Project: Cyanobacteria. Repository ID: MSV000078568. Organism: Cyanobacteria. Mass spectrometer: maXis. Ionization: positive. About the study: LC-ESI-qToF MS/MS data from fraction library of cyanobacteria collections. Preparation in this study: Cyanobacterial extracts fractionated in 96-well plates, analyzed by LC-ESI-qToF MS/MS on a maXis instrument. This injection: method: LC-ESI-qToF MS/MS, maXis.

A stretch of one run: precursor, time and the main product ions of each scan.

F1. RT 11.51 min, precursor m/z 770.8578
m/e: 158.964 226.954 227.958 235.121 279.100 362.925 430.913 431.922 447.894 498.902 548.819 566.895 634.874 634.925 636.900 702.874 767.505 770.852
abundance: 36 100 8 9 8 26 36 8 8 24 8 33 18 11 10 11 10 12

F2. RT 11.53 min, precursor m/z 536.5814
m/e: 226.954 284.297 285.300 336.922 352.808 468.862 471.792 489.826 504.316 520.546 521.562 533.339 533.379 533.846 534.363 534.429 534.603 536.577
abundance: 4 6 2 3 2 2 2 2 2 4 2 3 2 3 2 2 3 100

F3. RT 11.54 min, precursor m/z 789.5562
m/e: 158.961 159.085 207.099 226.950 251.090 279.090 280.090 362.927 430.918 514.876 515.879 584.785 617.405 729.523 730.534 786.588 787.599 789.549
abundance: 24 13 12 38 14 28 15 14 17 14 15 14 12 22 16 12 18 100

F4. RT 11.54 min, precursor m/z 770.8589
m/e: 156.984 158.964 217.102 226.952 227.953 236.151 292.968 362.927 426.896 430.914 498.901 498.960 500.901 566.894 634.868 635.883 644.286 702.861
abundance: 10 39 10 100 15 10 11 26 10 42 40 10 13 40 28 14 12 17

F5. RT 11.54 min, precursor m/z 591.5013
m/e: 168.112 179.106 180.112 184.887 208.137 221.116 222.120 237.143 252.874 305.210 306.215 307.226 320.863 404.278 566.449 588.548 589.427 589.546
abundance: 8 8 9 10 8 100 46 13 11 12 10 15 14 8 8 29 18 8

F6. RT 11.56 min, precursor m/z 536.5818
m/e: 158.963 226.953 284.298 285.302 294.957 313.341 336.924 453.789 469.324 471.797 482.522 533.328 533.593 533.833 534.342 534.557 534.607 536.577
abundance: 2 3 8 2 2 2 2 2 2 2 2 2 2 4 2 3 2 100

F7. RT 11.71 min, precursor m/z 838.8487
m/e: 158.965 200.951 226.952 227.955 301.173 319.225 320.865 362.926 416.458 430.911 540.905 566.896 621.377 634.887 702.861 703.881 770.859 779.764
abundance: 17 11 100 6 6 6 7 29 7 31 6 20 8 13 18 11 8 7

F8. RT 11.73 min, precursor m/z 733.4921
m/e: 159.004 215.116 227.004 266.032 279.154 280.159 363.018 431.022 432.024 494.683 499.014 509.355 561.480 566.573 621.508 673.633 730.704 730.997
abundance: 87 36 100 25 55 34 35 80 24 34 35 28 41 26 32 54 47 27

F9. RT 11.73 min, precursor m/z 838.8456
m/e: 126.167 133.092 159.004 160.007 218.985 227.007 228.002 295.012 299.019 363.018 431.017 567.023 635.036 703.044 704.046 705.048 771.040 795.927
abundance: 11 9 17 8 9 100 14 10 8 24 19 33 19 41 10 8 13 9

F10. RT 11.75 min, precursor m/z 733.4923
m/e: 159.042 207.200 227.060 251.216 279.222 281.993 297.242 363.101 431.123 432.127 499.142 562.604 618.698 664.669 673.790 674.798 730.881 731.883
abundance: 24 17 71 12 36 10 10 36 100 20 18 10 11 12 28 10 30 22

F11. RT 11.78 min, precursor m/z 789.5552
m/e: 159.039 207.196 227.061 261.197 279.220 280.230 363.102 376.077 379.088 431.120 499.138 505.508 506.530 516.140 517.176 635.188 729.871 788.011
abundance: 19 12 100 16 27 26 15 12 13 19 21 16 13 46 13 17 19 16

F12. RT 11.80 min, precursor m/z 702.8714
m/e: 128.983 159.003 194.785 227.006 229.011 295.009 319.970 363.012 431.017 432.022 461.356 479.372 499.022 567.024 591.532 635.028 698.700 699.640
abundance: 5 16 4 57 5 4 5 41 100 6 5 5 21 14 5 7 4 5

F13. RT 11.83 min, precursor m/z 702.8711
m/e: 159.002 227.007 295.012 340.844 363.016 431.020 432.028 433.025 479.375 499.022 538.627 567.027 568.033 569.037 591.523 592.531 609.651 635.029
abundance: 16 75 17 4 37 100 7 6 4 33 4 24 6 5 17 10 4 7

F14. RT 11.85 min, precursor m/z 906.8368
m/e: 161.066 227.060 228.076 295.079 325.188 363.104 364.096 431.118 467.203 499.143 500.143 567.155 568.172 635.177 703.202 705.204 771.230 839.223
abundance: 7 100 8 10 7 29 8 32 7 19 7 21 9 29 48 7 20 16

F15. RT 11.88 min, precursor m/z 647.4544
m/e: 149.096 207.142 212.115 227.005 229.124 243.999 265.271 405.305 423.293 461.386 462.370 475.411 535.450 536.456 538.712 592.528 643.603 645.658
abundance: 38 27 27 100 26 38 25 24 35 51 33 31 100 69 27 40 25 51

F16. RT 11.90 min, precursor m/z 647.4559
m/e: 124.001 214.179 226.947 261.176 264.156 278.242 423.200 461.261 469.360 535.320 547.464 579.450 591.379 593.405 598.283 632.891 645.487 647.447
abundance: 6 3 4 6 3 3 8 5 4 31 4 4 6 4 5 4 7 100

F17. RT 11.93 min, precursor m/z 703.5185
m/e: 158.962 226.950 227.951 362.927 367.136 430.912 431.913 479.259 494.565 498.899 566.877 591.383 592.388 593.390 634.885 647.455 701.543 703.508
abundance: 7 25 3 6 4 21 3 12 4 6 5 29 10 6 3 4 5 100

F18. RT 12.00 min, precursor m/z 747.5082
m/e: 205.087 226.954 251.090 252.095 269.104 430.914 494.559 575.352 687.481 709.378 710.382 711.380 712.382 744.533 744.825 745.551 745.836 747.501
abundance: 5 11 17 4 7 7 5 4 9 100 39 29 5 9 4 9 5 80

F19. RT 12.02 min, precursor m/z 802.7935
m/e: 158.963 226.950 283.043 362.919 421.876 430.912 443.259 497.958 498.905 510.530 524.844 566.886 567.889 634.870 702.899 770.833 799.595 800.574
abundance: 19 100 8 22 8 26 8 8 10 8 8 32 9 10 9 8 11 10

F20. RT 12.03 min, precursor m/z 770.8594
m/e: 146.117 158.964 226.952 362.928 364.006 430.912 498.900 499.917 566.885 634.878 635.869 702.866 703.507 703.890 704.504 705.521 768.475 770.857
abundance: 11 42 96 50 10 53 100 18 56 35 11 18 28 12 9 19 9 12

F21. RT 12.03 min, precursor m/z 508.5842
m/e: 108.093 242.281 256.264 270.312 306.903 318.783 415.856 441.501 441.882 477.747 492.657 506.366 506.508 506.563 508.580
abundance: 5 4 6 4 4 4 5 4 4 5 4 4 6 6 100

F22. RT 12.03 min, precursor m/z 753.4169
m/e: 146.126 158.961 226.949 362.925 415.324 430.920 486.504 693.351 694.350 695.348 709.378 710.385 711.381 712.385 713.381 714.781 749.498 750.415
abundance: 3 7 11 4 4 5 5 7 5 7 99 57 100 39 14 3 9 4

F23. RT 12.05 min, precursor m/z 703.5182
m/e: 158.965 226.951 289.107 294.934 345.160 362.923 430.914 431.918 479.258 498.897 499.907 566.893 591.383 592.393 634.863 634.893 701.558 703.510
abundance: 8 22 2 3 2 14 29 3 3 10 2 6 8 4 3 3 3 100

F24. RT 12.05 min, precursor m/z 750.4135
m/e: 226.952 233.080 251.091 269.102 270.107 575.365 653.315 687.479 693.346 709.378 710.381 711.380 712.381 713.382 746.853 747.500 748.505
abundance: 4 3 4 5 3 5 4 5 7 100 34 45 17 4 5 22 18

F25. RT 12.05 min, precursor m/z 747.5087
m/e: 233.082 251.090 269.101 575.352 576.355 627.458 687.477 693.341 709.380 710.384 711.376 744.537 745.542 747.498
abundance: 4 13 6 4 3 4 5 4 100 38 17 7 12 31

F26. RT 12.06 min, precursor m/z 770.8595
m/e: 146.117 147.118 158.963 226.952 290.106 346.166 362.926 417.009 430.916 431.911 473.066 474.083 498.899 566.886 634.878 703.516 767.663 770.853
abundance: 7 8 23 100 7 7 26 10 24 8 8 9 25 28 12 15 7 9

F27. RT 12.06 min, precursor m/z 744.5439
m/e: 158.964 159.076 205.084 226.951 233.078 251.091 269.101 460.271 515.337 575.354 628.452 635.374 679.443 687.476 689.510 709.378 742.522 744.534
abundance: 22 25 21 32 28 44 46 22 28 30 25 53 22 44 20 93 48 100

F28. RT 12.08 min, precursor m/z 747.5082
m/e: 205.086 226.953 233.081 251.093 269.103 575.351 687.481 693.349 695.337 709.381 710.384 711.380 712.377 744.538 745.554 747.504
abundance: 3 3 3 15 9 4 6 5 4 100 39 28 4 6 7 24

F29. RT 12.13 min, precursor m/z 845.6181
m/e: 158.963 200.959 226.951 279.086 305.169 310.936 311.933 364.192 404.914 430.919 673.468 674.476 785.595 786.571 842.645 843.649 843.697 845.612
abundance: 15 11 29 22 15 11 11 10 13 12 12 17 18 12 10 11 15 100

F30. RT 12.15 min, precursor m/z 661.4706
m/e: 179.069 197.078 225.075 226.952 252.878 265.273 308.187 320.861 328.360 377.191 378.196 430.910 437.218 524.824 549.042 549.338 550.351 661.462
abundance: 10 10 11 6 9 5 4 5 4 11 5 6 9 8 5 20 18 100
